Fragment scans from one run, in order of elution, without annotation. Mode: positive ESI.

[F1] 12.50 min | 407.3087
112.998   143
137.129   132
159.081   111
165.022   92
165.097   97
175.139   96
177.054   86
184.073   146
187.154   95
197.125   87
250.176   97
265.263   87
368.155   97
407.305   999

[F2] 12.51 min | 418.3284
136.053   188
137.058   996
138.065   223
150.063   290
161.126   249
175.076   260
177.089   916
178.090   207
191.101   159
273.213   163
400.328   999
401.334   394
402.332   210
418.324   589

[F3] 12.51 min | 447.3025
109.065   138
133.099   121
151.073   324
151.108   92
152.074   126
165.089   599
189.126   107
191.102   184
229.124   125
379.304   138
387.277   206
431.319   98
445.335   118
447.303   999

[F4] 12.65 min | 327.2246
106.078   144
108.088   146
109.098   136
121.102   203
130.092   144
136.121   183
139.108   221
163.186   138
192.184   233
251.906   140
259.016   138
281.286   144
299.109   138
327.224   999

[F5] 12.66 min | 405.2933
99.962   51
121.100   51
125.020   43
137.060   108
162.983   43
184.068   64
203.183   56
260.201   38
348.178   43
360.320   142
361.315   42
362.332   46
403.275   63
405.293   999

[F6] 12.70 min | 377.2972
142.997   500
156.979   345
167.035   604
170.994   999
174.988   677
181.048   348
184.985   467
185.008   901
189.003   875
195.067   482
199.004   641
199.024   857
203.018   487
337.160   450

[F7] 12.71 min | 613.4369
197.128   50
279.227   51
280.240   42
299.143   83
305.173   60
327.226   120
328.233   70
332.197   64
333.201   104
394.816   41
593.411   47
610.398   88
611.419   719
613.436   999

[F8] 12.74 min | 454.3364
110.044   34
133.100   31
143.084   32
165.088   41
169.021   39
172.047   163
174.062   41
189.170   34
205.117   37
213.089   52
305.279   132
306.281   36
341.300   35
454.335   999

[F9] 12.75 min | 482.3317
186.065   145
187.070   155
227.105   210
276.931   152
284.937   149
288.985   160
310.977   136
317.185   165
319.260   409
320.257   142
335.022   155
356.998   154
359.020   167
482.332   999

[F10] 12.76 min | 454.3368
107.086   36
149.027   40
151.073   49
165.092   42
172.047   341
173.046   41
194.957   32
213.088   39
305.276   155
306.279   49
436.322   33
437.355   35
439.318   33
454.337   999

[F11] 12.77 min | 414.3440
123.078   53
151.074   999
152.078   123
165.088   56
177.089   53
191.105   260
205.120   70
273.221   54

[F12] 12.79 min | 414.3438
123.079   55
151.074   999
152.079   164
165.091   56
177.088   104
191.104   278
192.110   48
205.122   66

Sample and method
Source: Homo sapiens
Acquired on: maXis
Study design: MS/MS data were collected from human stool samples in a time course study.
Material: stool
Method: maXis instrument, MS/MS
Dataset: Human Stool Study from Human Stool
Repository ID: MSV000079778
